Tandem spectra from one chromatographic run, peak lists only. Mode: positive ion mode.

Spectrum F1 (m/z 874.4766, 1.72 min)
70.0657 : 3
127.0867 : 5
155.0827 : 16
167.1181 : 3
195.1109 : 3
244.1301 : 5
252.1333 : 9
283.1768 : 3
349.1880 : 6
350.1820 : 2
372.2216 : 4
380.2320 : 13
381.2352 : 3
446.2486 : 2
477.2797 : 14
478.2844 : 9
526.3000 : 5
527.2952 : 2
574.3342 : 3
623.3492 : 12
624.3547 : 3
631.3552 : 17
632.3627 : 4
633.3666 : 2
720.4041 : 15
721.4031 : 5
817.4594 : 2
874.4753 : 100

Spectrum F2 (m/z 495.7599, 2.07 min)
70.0660 : 29
98.0598 : 5
112.0872 : 6
126.0548 : 5
127.0867 : 100
128.0919 : 11
147.0777 : 9
155.0816 : 83
156.0843 : 8
195.1127 : 8
198.1238 : 9
226.1209 : 15
229.1260 : 4
244.1310 : 33
252.1325 : 5
283.1361 : 4
357.1912 : 5
365.1613 : 8
367.1757 : 5
370.1960 : 8
382.1893 : 9
383.2041 : 5
418.7221 : 18
419.2249 : 11
454.2416 : 8
462.2097 : 6
479.2332 : 8
480.2338 : 5

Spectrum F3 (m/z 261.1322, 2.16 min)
84.0444 : 5
84.0824 : 4
86.9748 : 4
93.0444 : 7
98.9741 : 6
100.9910 : 7
110.0722 : 13
112.9921 : 7
131.0020 : 100
132.0798 : 4
134.9967 : 5
136.0724 : 6
143.0715 : 4
149.0127 : 43
166.9807 : 9
261.1312 : 74

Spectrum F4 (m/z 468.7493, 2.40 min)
70.0651 : 70
98.0601 : 80
126.0548 : 100
127.0870 : 14
129.1015 : 10
147.0769 : 13
155.0831 : 18
167.1180 : 43
195.1132 : 49
226.1190 : 8
244.1308 : 28
283.1765 : 8
292.1360 : 8
323.1699 : 53
323.6727 : 30
343.1780 : 8
371.6964 : 63
372.1976 : 28
380.2294 : 11
388.1960 : 40
389.1896 : 16
402.2098 : 11
420.2214 : 88
420.7246 : 46
451.2340 : 8
468.7454 : 10

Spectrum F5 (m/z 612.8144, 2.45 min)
70.0653 : 16
110.0718 : 7
127.0868 : 100
128.0898 : 8
155.0818 : 79
156.0850 : 7
212.1406 : 7
213.1238 : 39
226.1197 : 14
252.1106 : 6
252.1342 : 12
254.1611 : 18
269.1617 : 10
352.1978 : 6
369.2249 : 7
380.1914 : 9
466.2772 : 45
467.2807 : 13
508.2508 : 6
535.7781 : 15
536.2777 : 10
577.2832 : 5
584.3041 : 17
584.8041 : 13
603.3335 : 8
604.3047 : 7
605.2800 : 9
612.8140 : 81

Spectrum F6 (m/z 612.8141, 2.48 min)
70.0650 : 17
110.0715 : 7
127.0869 : 100
128.0890 : 11
155.0815 : 86
156.0841 : 8
195.1137 : 6
213.1235 : 33
214.1271 : 7
226.1189 : 12
252.1332 : 15
254.1607 : 16
269.1611 : 14
323.1723 : 9
369.2234 : 6
380.1931 : 12
466.2765 : 46
467.2800 : 11
508.2497 : 7
535.7762 : 12
536.2789 : 8
577.2867 : 6
584.3028 : 16
584.8009 : 9
603.3328 : 7
604.3043 : 6
605.2792 : 10
612.8145 : 71

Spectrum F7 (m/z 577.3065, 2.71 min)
70.0651 : 18
98.0599 : 7
126.0546 : 15
127.0866 : 69
155.0811 : 100
156.0846 : 9
167.1174 : 8
195.1126 : 11
198.1228 : 5
213.1230 : 10
226.1187 : 9
252.1339 : 25
349.1862 : 9
354.6919 : 12
355.1942 : 6
403.2180 : 25
403.7190 : 10
451.7437 : 15
452.2459 : 7
454.2390 : 5
479.2353 : 5
483.2666 : 5
487.2619 : 5
500.2694 : 28
500.7709 : 17
501.2726 : 5
551.2900 : 7
577.3022 : 5

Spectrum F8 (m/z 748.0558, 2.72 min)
70.0649 : 16
98.0596 : 6
126.0547 : 14
127.0866 : 77
128.0889 : 5
147.0767 : 4
155.0814 : 100
156.0838 : 11
167.1183 : 9
195.1127 : 13
224.1383 : 4
226.1185 : 6
244.1286 : 29
245.1319 : 3
252.1339 : 25
253.1368 : 3
341.1813 : 44
342.1851 : 9
349.1866 : 11
599.3192 : 3
631.6645 : 4
631.9987 : 3
664.3490 : 4
696.3645 : 15
696.6992 : 22
697.0328 : 15
697.3667 : 6
748.0573 : 9

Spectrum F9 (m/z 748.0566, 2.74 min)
70.0652 : 12
98.0598 : 10
110.0717 : 4
126.0545 : 16
127.0866 : 65
128.0891 : 5
129.1021 : 11
155.0815 : 100
156.0841 : 7
167.1176 : 9
195.1132 : 16
224.1390 : 4
226.1190 : 14
244.1294 : 21
252.1340 : 21
283.1408 : 10
283.1763 : 6
341.1818 : 28
342.1835 : 6
349.1889 : 8
380.2274 : 12
477.2744 : 5
504.2460 : 4
696.3652 : 11
696.6977 : 10
697.0326 : 9
697.3661 : 5
748.0576 : 5

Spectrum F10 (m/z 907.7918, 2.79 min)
126.0542 : 9
129.1007 : 10
147.0757 : 10
155.0805 : 16
157.0963 : 32
185.0907 : 22
226.1161 : 17
244.1277 : 89
245.1299 : 12
283.1387 : 16
283.1740 : 15
380.2259 : 38
409.2281 : 13
457.7541 : 26
458.2545 : 12
467.2556 : 12
477.2750 : 17
526.2944 : 11
574.3275 : 11
598.8186 : 31
599.3205 : 22
623.3450 : 24
720.3969 : 29
762.8736 : 15
763.3734 : 12
817.4442 : 20
818.4500 : 12
907.7908 : 100

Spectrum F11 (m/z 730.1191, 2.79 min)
70.0647 : 15
98.0593 : 8
115.0863 : 4
126.0540 : 22
127.0858 : 44
129.1010 : 7
130.0489 : 4
147.0753 : 22
155.0803 : 64
156.0832 : 4
157.0950 : 5
167.1166 : 9
185.0906 : 6
186.1227 : 4
195.1118 : 16
226.1173 : 10
227.1015 : 7
244.1273 : 100
245.1303 : 12
252.1324 : 22
283.1379 : 6
283.1740 : 10
331.1585 : 15
349.1851 : 9
380.2259 : 16
381.2261 : 4
477.2746 : 7
574.3282 : 4

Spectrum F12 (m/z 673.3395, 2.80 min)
70.0640 : 35
98.0592 : 18
115.0857 : 23
126.0541 : 34
127.0859 : 61
129.1010 : 33
147.0757 : 14
155.0803 : 100
167.1170 : 19
186.1239 : 18
195.1112 : 39
198.1220 : 18
226.1170 : 63
244.1269 : 84
252.1330 : 36
283.1371 : 31
283.1727 : 33
347.6949 : 15
349.1852 : 18
354.2081 : 14
360.7038 : 17
380.2238 : 44
409.2266 : 21
451.2623 : 28
457.7517 : 20
477.2790 : 19
597.3273 : 15
623.3429 : 42

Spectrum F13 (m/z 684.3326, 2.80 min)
70.0644 : 40
98.0590 : 16
126.0541 : 36
127.0854 : 71
129.1014 : 30
147.0755 : 18
155.0802 : 100
157.0964 : 64
167.1166 : 18
185.0906 : 28
186.1224 : 19
195.1121 : 36
198.1232 : 15
226.1168 : 33
244.1275 : 75
252.1320 : 27
283.1380 : 28
283.1741 : 52
349.1849 : 16
380.2257 : 66
381.2261 : 15
409.2284 : 16
457.7560 : 16
477.2786 : 26
526.2916 : 19
623.3436 : 45
624.3455 : 17
662.3519 : 15

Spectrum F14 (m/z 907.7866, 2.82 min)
70.0641 : 13
129.1008 : 16
147.0740 : 13
155.0791 : 28
157.0951 : 45
185.0891 : 27
226.1156 : 23
244.1256 : 100
245.1287 : 12
252.1302 : 12
283.1369 : 23
283.1736 : 24
380.2235 : 54
409.2263 : 13
457.7516 : 34
458.2523 : 13
467.2531 : 13
477.2733 : 18
526.2889 : 13
574.3245 : 13
598.8135 : 29
599.3146 : 25
623.3410 : 26
720.3896 : 29
762.8665 : 12
763.3683 : 16
817.4397 : 25
907.7850 : 98

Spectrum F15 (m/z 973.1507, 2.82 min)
70.0640 : 11
126.0532 : 17
127.0849 : 59
129.1011 : 8
147.0735 : 8
155.0796 : 100
156.0826 : 8
185.0878 : 9
195.1105 : 15
198.1194 : 6
224.1362 : 7
226.1145 : 12
244.1261 : 66
245.1287 : 7
252.1306 : 34
253.1337 : 7
283.1348 : 8
283.1742 : 8
331.1544 : 10
349.1804 : 23
380.2234 : 18
446.2363 : 7
477.2750 : 13
921.4550 : 12
921.7950 : 18
922.1285 : 14
922.4626 : 9
973.1514 : 43

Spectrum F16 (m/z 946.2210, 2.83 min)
70.0636 : 26
126.0537 : 24
127.0854 : 37
129.0999 : 23
155.0794 : 56
157.0949 : 58
185.0898 : 30
198.1217 : 22
226.1167 : 71
244.1265 : 100
252.1302 : 26
266.1102 : 22
283.1371 : 36
283.1725 : 28
354.1710 : 17
380.2237 : 51
451.2554 : 19
467.2553 : 21
477.2735 : 18
495.7614 : 27
694.3780 : 47
695.3793 : 17
752.3784 : 18
762.8679 : 18
763.3701 : 17
943.1288 : 22
943.4629 : 33
946.2196 : 29

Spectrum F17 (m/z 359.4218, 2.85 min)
70.0657 : 4
84.0444 : 4
93.0443 : 13
94.0475 : 4
103.0526 : 10
110.0703 : 100
111.0711 : 4
112.0851 : 5
120.0795 : 38
129.1019 : 13
136.0736 : 10
138.0616 : 5
155.0800 : 7
167.1140 : 4
176.0784 : 6
176.1171 : 9
179.0918 : 7
195.1088 : 4
197.1030 : 8
202.1050 : 4
224.1150 : 5
225.0970 : 12
231.1226 : 17
239.1097 : 6
244.1254 : 5
252.1311 : 6
267.1063 : 4
349.1881 : 4

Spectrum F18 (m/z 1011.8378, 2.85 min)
101.0710 : 19
115.0856 : 14
127.0862 : 35
129.1012 : 15
155.0804 : 52
198.1198 : 16
226.1174 : 52
244.1270 : 100
252.1326 : 22
266.1110 : 19
283.1389 : 21
283.1746 : 14
354.1726 : 21
380.2267 : 42
400.1786 : 23
451.2307 : 16
451.2627 : 16
477.2780 : 23
694.3766 : 30
720.3946 : 15
817.4396 : 15
990.5269 : 17
1009.0003 : 40
1009.2533 : 30
1009.5013 : 42
1009.7543 : 21
1009.9944 : 18
1011.8391 : 47

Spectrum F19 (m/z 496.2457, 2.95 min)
115.0519 : 9
119.0493 : 4
130.0500 : 4
136.0773 : 100
137.0798 : 15
155.0826 : 4
157.0632 : 29
158.0666 : 6
167.0475 : 10
174.0882 : 9
175.0934 : 3
175.1218 : 4
185.0577 : 19
202.0829 : 65
203.0884 : 7
205.0978 : 4
230.1168 : 4
233.0960 : 4
244.1330 : 6
250.1220 : 3
278.1249 : 4
279.1361 : 4
295.1688 : 24
320.1266 : 15
321.1339 : 4
374.1745 : 4
396.1843 : 4
461.7169 : 4

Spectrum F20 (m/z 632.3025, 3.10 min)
70.0655 : 17
101.0731 : 13
129.1030 : 21
139.0498 : 13
175.1186 : 33
203.1041 : 100
254.0769 : 19
266.1150 : 92
267.1134 : 19
268.0937 : 19
288.2030 : 16
335.1732 : 22
336.1695 : 14
363.1661 : 30
435.2729 : 48
445.7398 : 14
448.2545 : 15
476.2466 : 29
480.2517 : 12
485.2415 : 12
494.2506 : 16
494.7565 : 16
528.7618 : 13
537.7641 : 72
538.2676 : 43
586.7582 : 30
587.2572 : 27
630.2874 : 14

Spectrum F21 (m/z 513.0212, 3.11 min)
256.0164 : 100
257.0187 : 11
258.0134 : 56
259.0164 : 6
260.0111 : 7

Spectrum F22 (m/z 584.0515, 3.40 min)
70.0652 : 14
126.0558 : 5
129.1027 : 6
195.1136 : 9
197.1041 : 10
199.1409 : 4
213.1394 : 10
214.1317 : 15
247.1654 : 11
253.1483 : 4
261.1641 : 33
279.1350 : 100
280.1382 : 18
295.6952 : 7
299.2170 : 7
309.6902 : 35
310.1913 : 15
327.2151 : 34
328.2186 : 6
335.2096 : 4
344.2187 : 4
358.2170 : 14
358.7194 : 6
424.2697 : 9
432.2599 : 4
521.3191 : 5
529.3118 : 7
544.2775 : 5

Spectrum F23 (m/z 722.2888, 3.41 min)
86.0968 : 5
119.0491 : 5
133.0613 : 37
136.0763 : 100
137.0786 : 10
171.0408 : 4
185.0570 : 6
188.0663 : 6
202.0818 : 7
213.0505 : 11
221.0936 : 9
230.0791 : 12
231.0622 : 32
233.0931 : 6
248.0884 : 48
249.0925 : 5
249.1604 : 11
250.1209 : 5
251.1036 : 14
277.1548 : 7
279.0989 : 25
336.1199 : 24
337.1286 : 4
393.1398 : 6
394.1738 : 4
411.1516 : 14
422.1686 : 6
471.1921 : 5

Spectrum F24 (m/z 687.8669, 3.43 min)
70.0654 : 6
112.0880 : 2
155.0822 : 3
195.1157 : 2
229.1550 : 14
230.1577 : 2
240.1463 : 2
252.1359 : 3
268.1424 : 6
286.1775 : 3
325.1606 : 2
358.1859 : 3
383.2288 : 7
425.7190 : 2
434.2340 : 5
434.7356 : 3
448.2310 : 3
480.2826 : 18
481.2859 : 5
496.7565 : 5
497.2607 : 3
536.2959 : 2
618.3127 : 6
619.3187 : 2
631.3261 : 8
631.8246 : 5
632.3329 : 2
687.8663 : 100

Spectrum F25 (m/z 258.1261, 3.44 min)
91.0545 : 3
98.9768 : 4
115.0549 : 13
116.0611 : 14
130.0616 : 4
131.0021 : 24
131.0729 : 21
132.0803 : 8
133.0886 : 10
139.0310 : 24
141.0301 : 6
149.0126 : 19
150.0241 : 4
151.0320 : 14
153.0337 : 5
166.0415 : 13
166.9796 : 4
167.0272 : 7
167.0501 : 16
168.0574 : 100
169.0497 : 10
170.0551 : 37
184.0533 : 11
186.9817 : 4
220.0903 : 5
238.1015 : 16
240.0966 : 4
256.0163 : 27

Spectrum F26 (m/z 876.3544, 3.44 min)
86.0968 : 7
157.0982 : 12
185.0931 : 22
219.1343 : 12
228.1341 : 5
244.0943 : 9
244.1311 : 18
280.1682 : 5
298.1765 : 8
311.1714 : 6
316.1878 : 100
317.1897 : 15
339.1684 : 10
359.1215 : 5
385.2099 : 5
391.1626 : 5
403.2204 : 21
404.2188 : 8
408.1897 : 8
453.2086 : 15
582.2522 : 15
583.2582 : 7
623.3468 : 5
632.3397 : 13
680.2574 : 8
697.2758 : 13
757.2987 : 5
796.3400 : 6

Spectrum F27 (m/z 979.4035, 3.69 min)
86.0974 : 96
157.0971 : 19
167.0826 : 60
185.0940 : 31
199.1805 : 23
203.1393 : 100
244.0939 : 24
254.1153 : 40
280.1684 : 44
298.1772 : 57
311.1728 : 24
339.1680 : 26
383.2623 : 21
411.2598 : 27
453.2086 : 43
500.3073 : 80
501.3126 : 25
522.2875 : 20
582.2527 : 63
587.3398 : 29
609.3229 : 34
697.2774 : 26
719.2578 : 21
796.3477 : 24
869.3282 : 31
869.8311 : 31
870.3386 : 21
930.9169 : 21

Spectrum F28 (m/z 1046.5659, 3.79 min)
226.1198 : 4
318.1831 : 3
341.1823 : 4
415.2349 : 4
420.2278 : 3
438.2350 : 20
439.2377 : 5
484.2924 : 3
512.2883 : 10
513.2905 : 3
535.2880 : 47
536.2906 : 15
537.2949 : 3
609.3394 : 12
610.3430 : 4
614.3282 : 5
632.3405 : 40
633.3427 : 12
634.3422 : 3
706.3889 : 4
729.3926 : 100
730.3951 : 40
731.3984 : 11
876.4605 : 14
877.4630 : 6
931.5021 : 6
932.5068 : 3
1046.5653 : 83

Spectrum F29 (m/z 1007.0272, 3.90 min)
126.0554 : 1
136.0760 : 2
204.0860 : 1
226.1208 : 1
263.1407 : 4
268.1392 : 2
316.0997 : 1
323.1724 : 2
358.1159 : 1
389.1788 : 1
585.3043 : 8
586.3101 : 2
656.3444 : 1
714.8799 : 1
758.3807 : 1
758.8818 : 1
861.9650 : 1
875.4843 : 1
875.9595 : 1
876.4707 : 1
878.4304 : 1
933.4833 : 1
969.9845 : 1
1001.4767 : 1
1004.9742 : 2
1005.2205 : 5
1005.4812 : 6
1007.0276 : 100

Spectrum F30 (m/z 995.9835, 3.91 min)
136.0757 : 100
183.1501 : 22
198.1257 : 14
211.1453 : 11
226.1189 : 50
233.1293 : 21
278.1527 : 11
283.1288 : 34
292.1281 : 17
337.1476 : 11
355.1615 : 41
356.1594 : 12
389.1830 : 55
390.1866 : 15
393.1750 : 13
517.2392 : 22
614.2931 : 30
645.2972 : 20
758.3757 : 16
758.8751 : 19
759.3874 : 11
856.4337 : 51
856.9368 : 49
857.4426 : 27
927.4180 : 21
928.4219 : 11
969.4837 : 11
969.9854 : 11

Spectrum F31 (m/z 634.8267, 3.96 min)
87.0561 : 5
110.0708 : 11
119.0495 : 7
120.0809 : 7
133.0612 : 11
136.0760 : 100
137.0798 : 7
166.0640 : 5
195.1133 : 5
202.0815 : 5
231.0609 : 4
233.1320 : 8
249.1610 : 4
251.1036 : 5
279.0994 : 4
282.1606 : 5
285.1343 : 13
290.1759 : 7
324.1993 : 8
330.1868 : 5
338.2024 : 13
338.7010 : 6
368.2066 : 4
386.7267 : 6
387.2261 : 5
465.2543 : 6
481.2899 : 4
578.3356 : 4

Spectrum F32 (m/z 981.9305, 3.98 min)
86.0975 : 35
183.1491 : 49
185.1652 : 36
186.0770 : 16
211.1442 : 84
212.1476 : 20
213.1599 : 21
219.1339 : 67
228.1355 : 14
244.0946 : 17
310.2130 : 100
311.2160 : 18
318.2048 : 17
359.1139 : 11
423.2943 : 26
426.1960 : 14
454.1942 : 34
528.3365 : 99
529.3433 : 25
541.2222 : 26
542.2322 : 11
583.2366 : 46
584.2375 : 16
639.2042 : 12
698.2622 : 29
699.2589 : 18
797.3309 : 28
798.3392 : 12

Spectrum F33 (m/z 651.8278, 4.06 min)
70.0635 : 26
86.0950 : 9
91.0544 : 11
110.0702 : 24
133.0621 : 12
133.0847 : 8
136.0747 : 89
185.0567 : 8
217.1385 : 9
226.1216 : 11
229.1205 : 7
231.0630 : 12
233.1301 : 49
234.1317 : 8
258.1031 : 8
261.1236 : 22
263.1392 : 100
264.1449 : 17
270.1447 : 7
279.1368 : 13
439.2319 : 8
439.7247 : 10
520.7486 : 12
522.2668 : 8
570.2906 : 24
570.7955 : 31
607.2862 : 15
651.8256 : 9

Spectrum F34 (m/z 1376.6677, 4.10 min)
136.0758 : 15
226.1182 : 14
267.1356 : 22
292.1298 : 12
389.1827 : 11
517.2396 : 12
694.3485 : 16
758.3747 : 46
758.8774 : 40
759.3796 : 23
842.4427 : 17
842.9379 : 12
856.4363 : 95
856.9386 : 100
857.4369 : 47
857.9356 : 18
1033.5128 : 33
1034.0120 : 28
1034.5179 : 22
1074.4901 : 24
1075.4823 : 16
1138.5778 : 11
1139.0907 : 16
1220.1150 : 40
1220.6102 : 38
1221.1172 : 30
1221.6119 : 11
1376.6675 : 42

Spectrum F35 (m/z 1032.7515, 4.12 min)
115.0855 : 26
136.0769 : 86
166.0877 : 38
183.1517 : 21
198.1247 : 20
204.0865 : 23
211.1424 : 23
226.1204 : 54
227.1059 : 36
233.1301 : 37
237.1227 : 22
267.1337 : 100
292.1267 : 26
355.1625 : 79
389.1814 : 91
390.1862 : 21
420.1864 : 20
517.2388 : 29
614.2918 : 46
645.2999 : 18
758.3762 : 40
758.8716 : 29
759.3751 : 25
808.3690 : 19
856.4359 : 90
856.9340 : 64
857.4346 : 40
969.9899 : 21

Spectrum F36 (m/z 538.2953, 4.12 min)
86.0969 : 4
89.0597 : 6
110.0706 : 5
120.0805 : 4
136.0746 : 6
166.0844 : 5
240.1667 : 4
535.7877 : 7
536.2972 : 4
538.2951 : 100

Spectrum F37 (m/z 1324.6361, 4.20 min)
136.0767 : 31
226.1182 : 64
265.1195 : 27
267.1339 : 57
292.1300 : 23
355.1615 : 100
356.1655 : 25
389.1836 : 53
420.1876 : 22
430.1995 : 31
517.2391 : 29
558.2543 : 23
565.2972 : 35
614.2958 : 32
680.3237 : 39
680.8260 : 29
728.3621 : 46
729.3556 : 33
778.3872 : 67
778.8881 : 61
779.3943 : 29
955.4594 : 28
955.9603 : 24
1074.4840 : 66
1075.4897 : 41
1142.0688 : 26
1142.5616 : 60
1143.0682 : 33

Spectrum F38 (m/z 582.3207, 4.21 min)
70.0652 : 8
120.0811 : 9
136.0754 : 16
177.1104 : 6
258.0998 : 5
275.1239 : 5
309.1871 : 5
393.9638 : 5
558.0149 : 7
579.3491 : 6
582.3207 : 100

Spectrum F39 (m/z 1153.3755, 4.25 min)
70.0663 : 6
167.1201 : 4
195.1159 : 5
279.1386 : 100
280.1415 : 18
544.2834 : 9
641.3376 : 6
662.3722 : 7
662.8727 : 5
714.3889 : 5
817.7719 : 4
818.1068 : 5
818.4414 : 5
835.4449 : 11
836.4478 : 5
875.4761 : 6
875.9776 : 6
885.4834 : 5
885.9814 : 5
934.0090 : 5
934.5099 : 6
982.5354 : 7
983.0410 : 7
983.5374 : 4
1079.5930 : 13
1080.0909 : 14
1080.5947 : 9
1081.0950 : 5

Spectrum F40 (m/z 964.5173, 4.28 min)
70.0667 : 12
126.0570 : 20
167.1196 : 12
195.1159 : 19
279.1375 : 31
302.1542 : 17
323.1768 : 27
376.1921 : 100
377.1978 : 24
400.2176 : 16
430.2510 : 15
448.7457 : 10
458.2436 : 10
473.2460 : 98
474.2508 : 38
503.7816 : 11
570.2979 : 50
571.3043 : 24
665.3681 : 12
667.3555 : 59
668.3566 : 24
702.3688 : 20
764.4055 : 11
861.4584 : 55
862.4626 : 24
961.1033 : 11
961.2977 : 11
961.5072 : 15

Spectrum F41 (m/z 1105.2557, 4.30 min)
70.0663 : 9
167.1211 : 9
195.1152 : 14
217.1394 : 9
264.1731 : 11
279.1379 : 25
376.1919 : 93
377.1942 : 22
473.2445 : 100
474.2478 : 27
570.2990 : 52
571.3032 : 17
667.3511 : 50
668.3547 : 20
714.3878 : 16
714.8867 : 11
764.4070 : 11
785.0801 : 12
817.7703 : 14
818.1041 : 21
818.4388 : 10
850.1208 : 10
850.4564 : 15
850.7903 : 12
861.4580 : 56
862.4609 : 26
875.4726 : 12
1105.2507 : 13

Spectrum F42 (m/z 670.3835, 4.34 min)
89.0612 : 6
122.0647 : 2
133.0878 : 11
136.0792 : 5
144.0765 : 5
167.1232 : 3
188.1021 : 2
573.8105 : 3
616.3182 : 3
623.3197 : 3
667.3666 : 2
670.3796 : 100

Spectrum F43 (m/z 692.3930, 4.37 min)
70.0660 : 2
86.0981 : 4
110.0717 : 4
126.0512 : 2
129.1030 : 6
133.0876 : 5
136.0777 : 11
144.0804 : 2
157.1367 : 2
166.0900 : 4
173.1287 : 4
177.1140 : 6
195.1149 : 2
217.1388 : 2
248.0913 : 2
249.1656 : 2
279.1373 : 3
376.1881 : 4
567.3146 : 2
689.8961 : 2
692.3935 : 100

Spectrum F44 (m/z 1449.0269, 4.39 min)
226.1219 : 4
264.1740 : 4
341.1865 : 5
420.2284 : 4
438.2386 : 21
439.2418 : 5
517.2814 : 3
535.2922 : 38
536.2951 : 11
614.3340 : 14
615.3362 : 5
632.3449 : 26
633.3472 : 9
729.3982 : 100
730.4016 : 41
731.4037 : 10
732.3901 : 2
876.4672 : 12
877.4708 : 6
1258.6777 : 4
1259.0088 : 8
1259.3429 : 8
1259.6766 : 6
1260.0159 : 3
1444.4465 : 3
1444.7771 : 4
1445.1202 : 3
1449.0265 : 4

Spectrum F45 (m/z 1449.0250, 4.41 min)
167.1193 : 3
195.1148 : 3
226.1213 : 4
264.1735 : 4
341.1852 : 5
420.2274 : 5
438.2383 : 23
439.2419 : 6
517.2811 : 4
535.2916 : 39
536.2946 : 12
614.3334 : 15
615.3366 : 5
632.3442 : 29
633.3474 : 11
729.3972 : 100
730.4001 : 41
731.4023 : 10
876.4669 : 11
877.4699 : 6
1258.6750 : 3
1259.0072 : 8
1259.3409 : 8
1259.6765 : 7
1260.0088 : 3
1444.7782 : 4
1445.1110 : 3
1449.0227 : 3

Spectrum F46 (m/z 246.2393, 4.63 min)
70.0632 : 6
80.9488 : 2
84.0428 : 2
86.0581 : 2
88.0744 : 13
93.0431 : 2
102.0882 : 6
106.0851 : 14
107.0469 : 2
110.0690 : 4
120.0787 : 5
170.0517 : 3
202.2158 : 4
228.2307 : 22
229.2313 : 5
246.2394 : 100

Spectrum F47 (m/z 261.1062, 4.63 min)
82.9788 : 7
98.9743 : 11
100.9895 : 3
112.9888 : 13
130.9997 : 100
149.0105 : 49
166.9754 : 9
167.0197 : 15
168.9734 : 6
184.9862 : 7
186.9837 : 6
261.1082 : 6

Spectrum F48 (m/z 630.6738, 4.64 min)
73.0271 : 3
80.0534 : 5
87.0440 : 3
89.0583 : 29
102.0645 : 3
124.0800 : 7
133.0838 : 30
134.0876 : 3
136.0731 : 13
144.0740 : 17
146.0910 : 7
166.0885 : 8
177.1108 : 25
188.1009 : 3
221.1348 : 7
265.1612 : 3
285.1272 : 3
437.2281 : 5
481.2517 : 4
613.3284 : 3
628.6650 : 6
628.9973 : 8
630.6727 : 100

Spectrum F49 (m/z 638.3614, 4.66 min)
73.0268 : 20
80.0528 : 11
87.0430 : 10
89.0580 : 64
102.0653 : 37
110.0695 : 4
111.0715 : 5
117.0897 : 6
122.0629 : 4
124.0784 : 21
129.1004 : 7
131.0676 : 4
133.0841 : 100
134.0873 : 6
144.0745 : 24
146.0914 : 11
155.0960 : 16
166.0861 : 15
175.0894 : 5
177.1082 : 42
178.1095 : 6
188.0982 : 12
210.1105 : 4
221.1354 : 10
287.1374 : 4
375.1812 : 4
437.2322 : 4
635.6724 : 6

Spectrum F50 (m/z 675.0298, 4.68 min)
89.0586 : 7
102.0665 : 2
129.1010 : 2
133.0833 : 14
136.0732 : 1
144.0743 : 10
166.0872 : 8
177.1101 : 10
188.1011 : 5
210.1130 : 2
221.1336 : 3
232.1252 : 2
254.1366 : 1
449.2260 : 2
551.3105 : 2
672.6891 : 6
673.0236 : 8
673.3627 : 6
675.0310 : 100

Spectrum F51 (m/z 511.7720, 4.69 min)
89.0578 : 71
102.0647 : 14
124.0784 : 23
133.0839 : 99
139.0490 : 14
144.0735 : 33
166.0891 : 21
177.1080 : 84
210.1148 : 16
221.1355 : 21
233.0640 : 15
262.1220 : 15
277.0904 : 17
321.1154 : 13
375.1870 : 12
510.2637 : 15
511.7694 : 100

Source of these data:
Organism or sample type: Homo sapiens
Acquired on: maXis
Sample: extract: methanol; material: saliva; time: time point 3; method: Vials
Dataset: SEED - Saliva Metabolomics
